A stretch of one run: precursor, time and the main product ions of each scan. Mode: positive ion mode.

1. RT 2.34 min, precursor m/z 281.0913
strong (>30%): 133.0176 149.0237 150.0271 161.9977 163.9769 177.0438 208.8835 226.8940
medium (5-30%): 57.0708 125.9613 133.9664 151.0282 151.9770 159.0331 205.0390 223.0493 230.8690 248.8790

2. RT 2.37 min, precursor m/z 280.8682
strong (>30%): 133.0175 149.0237 150.0271 177.0439 208.8834 226.8940
medium (5-30%): 57.0708 125.9615 133.9664 151.0281 151.9768 159.0332 161.9976 163.9769 205.0386 223.0496 230.8688 248.8793

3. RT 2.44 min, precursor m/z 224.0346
strong (>30%): 149.0237
medium (5-30%): 73.0656 90.9484 105.0341 107.9510 125.9614 133.0175 150.0270 151.9770 161.0124 161.9977 163.9770 177.0555
weak (<5%): 133.9665 151.0282 163.9406 178.0586 187.1487

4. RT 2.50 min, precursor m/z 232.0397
strong (>30%): 213.9231
medium (5-30%): 55.9353 127.1122 183.9124 201.9230 214.9230
weak (<5%): 57.0707 90.9484 95.0863 109.1016 128.9512 135.1170 173.0125 194.9415 195.9118 203.9387 205.0748 219.9333

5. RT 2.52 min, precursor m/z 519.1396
strong (>30%): 91.0582 167.0560 299.0623 344.9773
medium (5-30%): 73.0475 149.0450 225.0432 239.0963 281.0504 300.0618 359.0279
weak (<5%): 223.0618 223.8955 283.0317 337.2807 453.4338

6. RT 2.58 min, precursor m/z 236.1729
strong (>30%): 161.0124 179.0230
medium (5-30%): 84.9603 133.0175
weak (<5%): 57.0707 72.9379 90.9484 102.9708 107.9510 151.0281 157.9664 175.9768 179.1068 207.8760 225.8863 236.1731

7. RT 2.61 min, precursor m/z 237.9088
strong (>30%): 161.0124 179.0230
medium (5-30%): 84.9604 133.0176 151.0283 161.9978 162.0159
weak (<5%): 59.0500 90.9484 102.9708 105.0340 107.9510 147.9820 149.9614 163.0755 163.9767 180.0257 237.9090

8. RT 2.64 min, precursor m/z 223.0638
strong (>30%): 149.0237 177.0554
medium (5-30%): 90.9484 107.9510 125.9614 149.9613 150.0270 151.9769 157.9664 161.0124 161.9976 163.9769 175.9770
weak (<5%): 72.9378 108.9588 133.0175 137.0392 179.0229

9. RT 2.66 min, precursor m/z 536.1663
strong (>30%): 167.0556 299.0622
medium (5-30%): 57.0706 73.0476 84.9604 91.0582 149.0455 221.9616 239.0948 281.0516 300.0621 344.9776 345.9775 359.0295
weak (<5%): 59.0500 71.0862 166.9552 445.3911

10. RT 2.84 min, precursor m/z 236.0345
strong (>30%): 161.0124 179.0230
medium (5-30%): 57.0707 84.9604 90.9484 133.0176 179.1069
weak (<5%): 55.9352 72.9379 102.9708 125.9614 149.9613 151.0281 157.9665 175.9768 207.8762 217.1954 218.1108

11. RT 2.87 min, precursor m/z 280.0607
strong (>30%): 149.0236
medium (5-30%): 57.0708 150.0270 208.8834 226.8940
weak (<5%): 133.0175 151.0283 159.0332 177.0437 205.0384 223.0485 230.8687 248.8790

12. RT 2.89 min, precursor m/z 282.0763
strong (>30%): 125.9614 133.0176 151.9769 161.9976 163.9769
medium (5-30%): 89.9404 90.9483 107.9510 116.9638 133.9664 151.0281 159.0331 177.0438 205.0388 223.0497 224.9784 253.8816 263.9058

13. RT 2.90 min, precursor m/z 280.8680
strong (>30%): 149.0237 150.0269 161.9976 208.8834 226.8939
medium (5-30%): 57.0708 90.9483 125.9614 133.0175 151.0281 151.9768 159.0332 163.9769 177.0438 205.0388 223.0495 230.8687 248.8798

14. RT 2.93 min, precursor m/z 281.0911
strong (>30%): 150.0270 161.9976 208.8834 226.8940
medium (5-30%): 125.9613 133.0175 133.9663 149.0236 151.0281 151.9769 159.0331 163.9769 177.0438 205.0385 223.0491 230.8686 248.8791 252.8838

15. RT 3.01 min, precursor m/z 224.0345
strong (>30%): 149.0236
medium (5-30%): 73.0656 90.9483 105.0341 107.9510 125.9614 137.0393 150.0270 151.9769 161.0125 161.9977 163.9405 163.9769 177.0554
weak (<5%): 133.0175 133.9664 178.0585 179.0228

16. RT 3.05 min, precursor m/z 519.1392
strong (>30%): 91.0581 167.0560 299.0621
medium (5-30%): 73.0474 149.0448 239.0953 281.0513 283.0309 300.0640 344.9768
weak (<5%): 84.9606 150.1806 158.1757 221.0842 225.0428 345.9776 359.0293 399.0056

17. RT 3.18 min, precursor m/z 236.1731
strong (>30%): 161.0124 179.0231
medium (5-30%): 84.9604 90.9484 133.0176 175.9767 236.1730
weak (<5%): 57.0707 72.9378 102.9708 107.9510 125.9613 149.9612 151.0282 157.9666 179.1067 207.8758 225.8864

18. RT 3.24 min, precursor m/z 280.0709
strong (>30%): 149.0237
medium (5-30%): 57.0707 133.0176 150.0270 177.0436 208.8834 226.8941
weak (<5%): 151.0281 159.0331 205.0388 223.0493 230.8686 248.8784

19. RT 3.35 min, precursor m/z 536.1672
strong (>30%): 167.0557 299.0623
medium (5-30%): 91.0581 149.0452 239.0956 281.0511 300.0634 344.9793 359.0291
weak (<5%): 53.0507 73.0474 129.1036 221.9609 225.0449 239.9698 415.0345 440.2403 469.2193

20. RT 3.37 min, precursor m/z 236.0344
strong (>30%): 161.0124 179.0230
medium (5-30%): 84.9604 133.0176
weak (<5%): 57.0707 90.9484 102.9708 107.9509 125.9614 149.9614 151.0282 157.9665 175.9768 179.1068 207.8758 217.1955 218.1109 225.8864

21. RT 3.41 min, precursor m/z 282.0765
strong (>30%): 125.9614 133.0175 151.9769 161.9977 163.9770
medium (5-30%): 90.9483 107.9509 116.9640 133.9666 151.0282 159.0333 177.0439 208.8835 209.8841 223.0495 224.9801 226.8941 263.9043

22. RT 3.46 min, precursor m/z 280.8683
strong (>30%): 149.0237 150.0270 161.9975 208.8834 226.8940
medium (5-30%): 57.0707 90.9484 133.0177 151.0280 151.9771 159.0331 163.9769 177.0438 205.0388 223.0495 230.8689 248.8793 252.8842

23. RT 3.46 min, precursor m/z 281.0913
strong (>30%): 149.0237 150.0270 161.9977 163.9769 208.8834 226.8940
medium (5-30%): 107.9510 125.9614 133.0176 133.9663 151.0282 151.9770 159.0332 177.0438 205.0388 223.0494 230.8689 248.8791

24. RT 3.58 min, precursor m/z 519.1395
strong (>30%): 91.0581 167.0559 299.0621
medium (5-30%): 73.0475 149.0452 225.0428 239.0952 281.0515 300.0625 344.9759 359.0291
weak (<5%): 283.0304 342.9965 345.9741

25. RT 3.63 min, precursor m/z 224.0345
strong (>30%): 149.0236
medium (5-30%): 73.0656 90.9483 105.0340 107.9510 125.9613 133.0175 150.0270 151.9769 161.0124 161.9976 163.9769 177.0554
weak (<5%): 133.9664 151.0282 178.0585 179.0228 187.1487

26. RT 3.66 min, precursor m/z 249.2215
strong (>30%): 150.0678 161.0963
medium (5-30%): 160.0023 160.1248 161.9816 162.0996 176.1199
weak (<5%): 57.0709 71.0863 79.0549 90.9485 123.0443 123.9660 133.1014 149.9813 165.9920 222.0190 231.2112

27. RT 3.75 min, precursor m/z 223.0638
strong (>30%): 149.0236 177.0553
medium (5-30%): 55.9353 72.9379 90.9484 107.9510 125.9613 131.9508 133.0175 149.9613 150.0271 151.9770 157.9664 161.0124 161.9976 163.9769 175.9770
weak (<5%): 137.0392

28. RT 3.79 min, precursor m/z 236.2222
strong (>30%): 161.0125 179.0231
medium (5-30%): 84.9604 133.0176
weak (<5%): 57.0707 72.9379 90.9484 102.9708 107.9509 125.9615 149.9614 151.0282 157.9667 175.9770 207.8763

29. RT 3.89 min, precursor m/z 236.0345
strong (>30%): 161.0125 179.0231
medium (5-30%): 57.0707 84.9604 90.9483 125.9614 133.0176 151.0281 175.9766 179.1067
weak (<5%): 55.9353 102.9709 107.9510 149.9616 157.9666 207.8761 217.1956 218.1109

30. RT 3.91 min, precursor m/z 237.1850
strong (>30%): 161.0124 179.0230
medium (5-30%): 84.9603 133.0176 161.9977
weak (<5%): 90.9483 102.9707 107.9510 125.9614 137.0393 147.9820 149.9614 151.0281 151.9772 162.0158 163.9770 165.0340 213.9227

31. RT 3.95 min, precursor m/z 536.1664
strong (>30%): 167.0559 299.0617
medium (5-30%): 73.0475 84.9604 91.0581 149.0449 221.9608 225.0426 239.0950 239.9714 281.0518 300.0617 344.9756 359.0294 415.0382
weak (<5%): 57.0707 301.8759 510.9916

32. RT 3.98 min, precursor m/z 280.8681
strong (>30%): 149.0237 150.0271 177.0437 208.8834 226.8940
medium (5-30%): 57.0707 125.9616 133.0176 151.0282 151.9769 159.0331 161.9975 163.9769 180.8884 205.0387 223.0494 230.8689 248.8793

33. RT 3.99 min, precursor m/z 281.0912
strong (>30%): 133.0176 149.0236 150.0270 159.0331 161.9976 163.9768 177.0436 208.8834 226.8940
medium (5-30%): 107.9509 125.9614 133.9664 151.0283 151.9769 205.0388 223.0494 230.8688 248.8789

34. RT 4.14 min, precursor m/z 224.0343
strong (>30%): 149.0237
medium (5-30%): 90.9484 105.0340 107.9510 125.9613 133.0176 133.9665 150.0270 151.9769 161.0124 161.9977 163.9769 177.0555
weak (<5%): 73.0656 84.9603 151.0281 178.0588 179.0231

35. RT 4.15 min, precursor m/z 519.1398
strong (>30%): 91.0582 167.0558 299.0623
medium (5-30%): 73.0475 149.0450 239.0931 281.0498 300.0627 344.9767 359.0295
weak (<5%): 55.9352 57.0706 96.9857 199.0826 225.0433 283.0310 285.0089 345.9775

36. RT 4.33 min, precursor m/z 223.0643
strong (>30%): 149.0236
medium (5-30%): 90.9483 107.9509 125.9614 149.9613 150.0270 151.9769 157.9664 161.0123 161.9976 163.9768 175.9770 177.0552
weak (<5%): 55.9352 72.9379 131.9509 133.0176 137.0392

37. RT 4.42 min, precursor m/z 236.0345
strong (>30%): 161.0124 179.0230
medium (5-30%): 57.0707 84.9604 90.9484 133.0175 179.1070 217.1956
weak (<5%): 55.9352 102.9707 125.9616 146.9619 149.9613 151.0281 157.9664 164.9721 175.9762 218.1110

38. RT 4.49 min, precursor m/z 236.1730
strong (>30%): 161.0125 179.0231
medium (5-30%): 57.0708 84.9604 90.9484 133.0175 151.0282 179.1068 236.1731
weak (<5%): 102.9708 107.9510 125.9614 149.9614 157.9665 175.9770 207.8762 213.9234 217.1957

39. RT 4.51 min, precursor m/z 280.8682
strong (>30%): 149.0237 150.0270 161.9976 163.9769 177.0438 208.8835 226.8940
medium (5-30%): 57.0708 125.9611 133.0176 133.9664 151.0280 151.9768 159.0334 205.0384 223.0493 230.8685 248.8790

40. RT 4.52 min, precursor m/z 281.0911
strong (>30%): 149.0237 150.0270 208.8834 226.8940
medium (5-30%): 57.0708 133.0176 151.0282 151.9770 159.0333 161.9977 163.9770 177.0439 205.0390 223.0493 230.8686 248.8798 252.8838 276.8745

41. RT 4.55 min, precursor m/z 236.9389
strong (>30%): 161.0124 179.0230
medium (5-30%): 57.0708 84.9604 90.9483 107.9509 125.9614 133.0175 137.0393 147.9820 149.9615 151.0284 151.9769 161.9977 163.9770 165.0340 175.9765 213.9230

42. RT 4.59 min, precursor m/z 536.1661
strong (>30%): 167.0558 299.0622
medium (5-30%): 73.0475 91.0580 149.0451 221.9602 225.0432 239.0949 281.0503 300.0622 344.9773 359.0266 415.0338
weak (<5%): 59.8957 135.0626 189.9594 223.0641 239.9718

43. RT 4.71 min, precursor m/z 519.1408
strong (>30%): 91.0580 167.0556 299.0620
medium (5-30%): 73.0475 149.0454 239.0953 281.0511 283.0313 300.0615 344.9771
weak (<5%): 60.0452 70.0658 84.0452 110.0718 225.0445 282.0544 345.9772 359.0291

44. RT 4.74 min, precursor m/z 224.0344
strong (>30%): 149.0236
medium (5-30%): 73.0656 105.0340 125.9614 150.0270 151.9769 161.9977 163.9769 177.0553 178.0587
weak (<5%): 90.9484 107.9510 133.0176 133.9663 137.0392 147.0441 151.0283 161.0126

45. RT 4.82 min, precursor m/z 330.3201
strong (>30%): 98.9848 268.2639 269.2673
medium (5-30%): 174.9931 176.9897
weak (<5%): 60.0452 70.0659 90.9483 91.0547 110.0717 149.0235

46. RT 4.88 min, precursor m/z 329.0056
strong (>30%): 98.9849 268.2640
medium (5-30%): 174.9926 269.2674
weak (<5%): 176.9896

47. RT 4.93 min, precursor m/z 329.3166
strong (>30%): 98.9848 268.2639
medium (5-30%): 174.9924 176.9895 269.2673
weak (<5%): 329.3179

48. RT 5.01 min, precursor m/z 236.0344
strong (>30%): 161.0124 179.0230
medium (5-30%): 55.9353 57.0707 84.9604 90.9484 107.9508 125.9613 133.0175 137.0392 146.9618 164.9722 179.1070 189.0439 207.0542 213.9230 217.1955 218.1111

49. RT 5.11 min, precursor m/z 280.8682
strong (>30%): 149.0236 150.0270 208.8834 226.8940
medium (5-30%): 57.0708 90.9484 133.0174 151.0283 151.9771 159.0333 161.9976 163.9767 177.0436 223.0493 230.8690 248.8799 252.8841 280.8697

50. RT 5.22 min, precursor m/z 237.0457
strong (>30%): 161.0124 179.0230 237.0457
medium (5-30%): 84.9604 133.0176 151.0282
weak (<5%): 57.0707 90.9483 102.9709 107.9508 125.9613 149.9616 151.9771 161.9979 162.0154 163.9767 165.0343 213.9233

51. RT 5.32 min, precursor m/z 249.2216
strong (>30%): 161.0964
medium (5-30%): 57.0708 150.0679 160.0022 160.1250 161.9820 162.0998 176.1198 222.0184
weak (<5%): 59.0500 71.0863 79.0549 90.9486 123.0450 133.1013 165.9928 191.0225 194.9413

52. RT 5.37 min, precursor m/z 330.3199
strong (>30%): 98.9848 268.2639 269.2672
weak (<5%): 176.9895 270.2707 330.3193

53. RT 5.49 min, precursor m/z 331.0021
strong (>30%): 98.9848 269.2673
medium (5-30%): 268.2639 270.2704
weak (<5%): 70.0659 174.9926 176.9899

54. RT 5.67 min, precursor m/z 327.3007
strong (>30%): 98.9849
medium (5-30%): 58.0660 174.9926
weak (<5%): 99.0924 117.0188 251.9855 269.9953

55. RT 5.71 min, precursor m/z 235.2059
strong (>30%): 171.1045 221.0509
medium (5-30%): 157.0890 160.0757 172.0759 174.0917 203.0945
weak (<5%): 132.0813 146.9616 175.0994 187.0989 188.0709 203.0406 217.1083 218.0636

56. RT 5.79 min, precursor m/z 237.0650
strong (>30%): 171.1046 221.0510
medium (5-30%): 157.0887 160.0762 161.0125 172.0759 172.1079 174.0916 179.0226 203.0945 204.0979 222.0542 223.0456
weak (<5%): 84.9604 132.0809 156.0807 175.0980 218.0637

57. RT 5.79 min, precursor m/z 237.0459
strong (>30%): 171.1046 203.0945 221.0510
medium (5-30%): 157.0889 160.0761 161.0125 172.0761 172.1080 174.0917 179.0231 204.0976 222.0542 223.0453 237.0461
weak (<5%): 84.9604 132.0813 175.0983 218.0636

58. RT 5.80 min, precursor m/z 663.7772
strong (>30%): 147.0920
medium (5-30%): 359.1010 456.7253
weak (<5%): 148.0955 341.0904

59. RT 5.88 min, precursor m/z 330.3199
strong (>30%): 268.2639 269.2672
medium (5-30%): 98.9848
weak (<5%): 270.2704 330.3204

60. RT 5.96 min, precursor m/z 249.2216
strong (>30%): 150.0678 161.0964 186.0918
medium (5-30%): 160.1250 162.0998 176.1198 202.0869 231.2112 235.0296
weak (<5%): 57.0707 71.0864 79.0549 81.0706 95.0861 133.1016 160.0023 203.0569 249.2215

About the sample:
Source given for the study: environmental samples
This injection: material: fracking fluid; method: amino acid targeted analysis
Project: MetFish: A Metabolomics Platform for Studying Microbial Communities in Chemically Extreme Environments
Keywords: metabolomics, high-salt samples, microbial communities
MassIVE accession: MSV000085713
